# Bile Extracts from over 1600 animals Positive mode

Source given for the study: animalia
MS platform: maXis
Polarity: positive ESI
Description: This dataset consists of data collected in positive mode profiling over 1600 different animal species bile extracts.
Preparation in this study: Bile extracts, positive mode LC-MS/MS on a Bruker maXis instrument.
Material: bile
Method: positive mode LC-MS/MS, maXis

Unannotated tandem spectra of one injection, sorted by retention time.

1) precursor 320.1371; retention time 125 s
119.089, 12
121.100, 8
147.117, 10
183.111, 8
195.073, 7
205.158, 9
214.069, 9
217.100, 14
229.100, 9
235.092, 7
261.130, 100
262.129, 17
320.137, 39

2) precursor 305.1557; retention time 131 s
162.025, 3
171.127, 2
305.158, 100

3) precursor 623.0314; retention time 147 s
125.992, 5
269.938, 6
287.948, 6
289.943, 8
290.929, 4
291.940, 6
309.952, 5
329.954, 4
331.954, 11
333.949, 5
351.959, 13
352.946, 4
371.969, 4
373.961, 6
393.970, 23
395.969, 5
413.979, 14
415.975, 16
455.987, 22
457.983, 7
475.993, 27
477.988, 39
478.983, 6
540.006, 100
541.008, 11
558.015, 36
559.020, 4
623.030, 93

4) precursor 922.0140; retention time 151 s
226.015, 1
301.074, 11
301.141, 1
302.085, 2
303.057, 1
509.022, 1
677.961, 2
790.001, 2
922.009, 100

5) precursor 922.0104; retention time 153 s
202.003, 1
221.005, 2
301.073, 12
301.148, 2
302.028, 1
302.080, 2
646.215, 1
657.956, 1
678.948, 2
757.148, 2
789.999, 3
922.011, 100

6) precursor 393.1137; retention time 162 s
139.086, 54
143.119, 15
156.146, 15
170.083, 15
182.089, 23
197.121, 25
209.052, 24
217.088, 15
229.101, 15
231.091, 24
235.060, 17
246.060, 15
246.099, 15
257.103, 18
285.088, 16
303.130, 21
305.170, 16
314.027, 16
315.091, 18
326.101, 16
391.102, 41
393.112, 100

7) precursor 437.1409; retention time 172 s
98.984, 7
164.073, 11
172.074, 8
180.063, 12
184.073, 9
186.090, 7
186.116, 8
227.076, 20
229.108, 8
241.067, 11
241.097, 30
242.103, 23
243.063, 8
243.116, 8
253.079, 7
255.074, 7
255.106, 20
256.118, 15
260.104, 10
269.117, 8
273.132, 7
283.130, 8
287.098, 14
331.147, 12
349.190, 10
377.219, 7
435.150, 17
437.142, 100

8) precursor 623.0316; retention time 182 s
269.939, 4
287.949, 4
289.942, 8
290.928, 4
291.944, 5
329.959, 4
331.954, 11
333.952, 4
349.964, 4
351.958, 9
353.951, 4
373.961, 5
393.970, 21
395.959, 4
413.978, 14
415.973, 10
455.991, 21
457.983, 6
475.994, 22
477.990, 32
478.988, 6
540.007, 99
541.007, 11
558.015, 33
559.018, 5
623.034, 100

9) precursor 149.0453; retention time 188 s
104.980, 4
106.069, 3
107.072, 3
115.003, 51
116.002, 7
118.064, 3
118.999, 4
119.065, 5
120.972, 4
121.986, 3
133.013, 100
134.015, 23
135.007, 9
137.010, 4
138.987, 5
149.043, 7

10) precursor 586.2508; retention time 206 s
211.149, 18
225.163, 17
243.174, 18
253.155, 11
255.118, 36
264.108, 15
271.167, 27
274.104, 14
275.160, 12
289.181, 53
299.169, 15
300.195, 33
301.117, 25
302.133, 11
317.126, 11
317.172, 53
328.192, 32
346.201, 79
347.198, 12
356.186, 45
357.190, 15
374.142, 15
374.195, 100
375.198, 38
376.202, 14
392.202, 54
393.208, 16
558.011, 13

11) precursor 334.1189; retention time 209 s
131.088, 4
145.104, 4
147.116, 4
157.096, 6
159.115, 4
161.093, 4
161.137, 4
163.112, 4
177.094, 3
185.111, 3
201.138, 3
217.043, 30
218.045, 3
230.048, 11
231.051, 3
235.053, 9
245.064, 7
247.053, 4
248.054, 6
255.061, 13
255.108, 3
256.070, 7
263.073, 3
279.206, 3
316.108, 28
317.117, 5
332.219, 10
334.116, 100

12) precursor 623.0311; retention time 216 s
125.993, 5
204.973, 4
287.946, 5
289.942, 6
290.929, 4
291.938, 4
311.947, 3
329.957, 5
331.954, 12
333.952, 4
351.961, 8
353.956, 6
373.963, 4
393.969, 20
395.971, 4
413.979, 14
415.972, 14
455.987, 20
457.985, 7
475.992, 20
477.988, 38
478.991, 5
540.006, 93
541.005, 11
558.018, 32
559.024, 4
623.031, 100

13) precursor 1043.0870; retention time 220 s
314.138, 1
337.251, 4
462.266, 73
463.271, 25
464.265, 6
465.271, 2
480.276, 56
481.275, 19
482.207, 1
482.250, 3
482.282, 5
498.287, 56
499.290, 18
500.295, 5
501.293, 1
516.297, 43
517.300, 14
518.299, 5
520.264, 3
538.121, 2
538.279, 100
539.178, 1
539.287, 28
540.279, 11
541.277, 1
1031.600, 6
1032.596, 3
1033.611, 3

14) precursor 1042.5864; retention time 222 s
161.133, 2
337.254, 5
338.259, 2
420.216, 2
462.267, 100
463.269, 30
464.262, 9
465.272, 2
480.275, 62
481.182, 2
481.279, 19
482.281, 6
498.288, 61
499.294, 15
500.294, 5
501.289, 2
516.298, 52
517.303, 17
518.298, 7
520.276, 4
538.133, 2
538.281, 77
539.283, 24
540.283, 7
541.275, 2
1031.608, 5
1032.608, 4
1033.601, 2

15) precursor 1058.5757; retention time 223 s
126.024, 3
161.131, 1
199.150, 1
208.063, 2
319.244, 3
337.250, 7
338.251, 2
345.208, 1
420.206, 1
462.266, 100
463.269, 33
464.264, 9
465.266, 2
480.276, 36
481.278, 11
482.236, 1
482.281, 4
498.288, 19
499.294, 7
500.285, 1
516.300, 7
517.303, 3
518.297, 1
520.263, 1
538.280, 9
539.288, 4
540.283, 2
541.286, 1

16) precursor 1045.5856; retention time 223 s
337.249, 3
338.255, 1
462.148, 3
462.266, 100
463.269, 31
464.270, 10
465.263, 2
480.276, 72
481.194, 2
481.282, 20
482.283, 6
498.289, 71
499.291, 23
500.291, 8
501.296, 2
516.148, 1
516.299, 65
517.301, 19
518.298, 6
519.297, 1
538.280, 42
539.283, 15
540.282, 4
541.281, 1
1031.590, 8
1032.597, 5
1033.576, 2
1033.614, 2

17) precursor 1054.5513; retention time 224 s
126.023, 5
199.150, 2
208.063, 2
288.129, 1
314.141, 1
319.238, 3
337.250, 11
338.257, 2
345.207, 1
420.224, 1
462.128, 2
462.267, 100
463.271, 20
464.273, 4
480.278, 34
481.280, 8
482.280, 2
484.255, 1
498.292, 16
499.288, 3
516.301, 7
517.307, 2
520.270, 8
521.280, 2
538.277, 33
539.284, 10
540.284, 3
560.269, 1

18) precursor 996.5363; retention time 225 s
126.022, 5
161.134, 2
199.149, 2
208.063, 2
319.242, 3
337.252, 12
338.256, 3
420.222, 2
462.266, 100
463.269, 29
464.267, 8
465.272, 1
480.276, 31
481.282, 10
482.277, 3
498.286, 13
499.292, 4
500.289, 1
516.299, 5
517.304, 1

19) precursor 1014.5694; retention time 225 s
319.243, 1
337.251, 3
420.222, 1
462.266, 100
463.272, 27
464.271, 7
465.273, 2
480.277, 63
481.280, 21
482.276, 5
483.280, 1
498.287, 58
499.290, 20
500.288, 6
501.286, 1
512.271, 1
516.297, 48
517.298, 16
518.298, 6
520.274, 1
538.277, 9
539.281, 2

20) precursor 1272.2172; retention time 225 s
337.251, 1
462.126, 1
462.268, 50
463.148, 1
463.270, 17
464.263, 5
465.260, 1
480.277, 46
481.282, 16
482.278, 6
498.287, 67
499.179, 1
499.290, 20
500.290, 8
501.287, 2
516.153, 3
516.298, 100
517.179, 1
517.302, 32
518.302, 10
519.304, 2
538.272, 2
1013.586, 2
1014.592, 1
1031.592, 32
1032.599, 19
1033.603, 8
1034.600, 3

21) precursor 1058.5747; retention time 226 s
126.023, 5
161.136, 1
199.149, 1
208.062, 2
213.159, 2
319.245, 2
337.251, 9
338.255, 2
394.213, 1
420.210, 1
462.267, 100
463.269, 25
464.268, 10
465.263, 2
480.152, 1
480.276, 34
481.281, 11
482.282, 2
498.281, 15
499.292, 5
500.288, 2
516.225, 1
516.292, 5
517.303, 2
520.275, 2
538.285, 10
539.286, 6
540.291, 2

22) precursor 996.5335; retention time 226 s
126.022, 2
161.134, 1
289.205, 2
307.226, 1
319.242, 1
337.253, 5
420.221, 1
462.144, 2
462.267, 100
463.268, 28
464.267, 8
465.274, 1
480.277, 59
481.280, 16
482.279, 5
494.260, 1
498.287, 40
499.292, 11
500.282, 4
512.269, 5
513.247, 1
513.276, 2
514.274, 1
516.191, 1
516.299, 26
517.299, 6
518.304, 2
538.282, 1

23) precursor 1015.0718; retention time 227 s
126.022, 2
208.062, 1
289.218, 1
337.253, 3
420.223, 1
462.266, 100
463.272, 32
464.272, 8
465.276, 3
480.276, 59
481.278, 18
482.276, 6
483.283, 1
494.261, 1
498.286, 53
499.192, 1
499.291, 16
500.290, 7
501.258, 2
512.266, 2
516.299, 43
517.299, 13
518.288, 3
520.272, 1
538.282, 10
539.279, 3

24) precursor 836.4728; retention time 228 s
108.082, 3
126.024, 2
136.076, 2
150.094, 4
161.134, 2
168.102, 18
169.106, 3
178.085, 9
181.108, 1
196.095, 13
233.169, 1
275.173, 9
293.183, 15
294.194, 3
303.170, 38
304.174, 8
319.239, 1
321.180, 100
322.186, 16
337.249, 3
462.269, 18
463.262, 8
464.256, 4
464.285, 3
465.289, 2
480.269, 6
481.282, 1
498.297, 2

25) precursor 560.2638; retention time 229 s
126.026, 6
149.135, 4
159.116, 9
161.132, 7
185.134, 4
199.142, 4
211.151, 4
213.164, 4
223.997, 4
242.008, 26
244.017, 8
293.229, 4
295.243, 8
319.234, 4
321.229, 3
337.250, 20
338.248, 5
504.227, 5
505.227, 3
506.230, 28
507.235, 12
508.220, 11
522.232, 14
523.229, 6
524.142, 7
524.240, 100
525.245, 30
526.233, 9

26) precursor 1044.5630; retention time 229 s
126.024, 7
161.136, 2
319.241, 4
337.255, 11
338.249, 3
462.266, 100
463.270, 29
464.277, 8
480.274, 26
481.281, 11
482.283, 5
496.271, 2
498.194, 2
498.291, 13
499.278, 4
500.290, 2
516.305, 5
517.300, 2
520.269, 4
522.243, 3
523.253, 2
524.246, 11
525.240, 4
538.280, 15
539.291, 4
542.250, 2
543.259, 2
1037.551, 2

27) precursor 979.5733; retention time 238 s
126.022, 3
161.135, 2
201.165, 3
208.065, 2
215.179, 2
288.126, 2
302.135, 1
314.146, 1
337.250, 2
339.267, 4
340.274, 1
354.168, 1
382.202, 2
462.264, 10
463.272, 3
464.280, 100
465.284, 27
466.286, 6
482.230, 1
482.292, 8
483.300, 2
484.236, 2
500.306, 1

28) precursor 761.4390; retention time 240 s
126.022, 2
161.131, 1
175.146, 1
201.165, 3
208.064, 2
215.179, 2
302.140, 1
321.257, 1
339.268, 5
340.270, 2
464.281, 100
465.285, 29
466.282, 8
467.285, 2
482.292, 9
483.296, 3
486.253, 3
487.256, 1
522.279, 2

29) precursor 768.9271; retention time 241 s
126.022, 2
149.133, 1
161.132, 1
175.149, 2
189.164, 1
201.165, 3
208.066, 2
215.180, 1
288.125, 1
302.142, 1
321.257, 2
339.266, 6
340.269, 1
382.208, 1
464.281, 100
465.285, 29
466.282, 9
467.283, 2
482.293, 7
483.296, 2
502.229, 7
503.232, 2
520.240, 2

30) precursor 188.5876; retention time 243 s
147.024, 6
164.072, 24
173.077, 100
175.042, 6
175.069, 6
180.082, 10
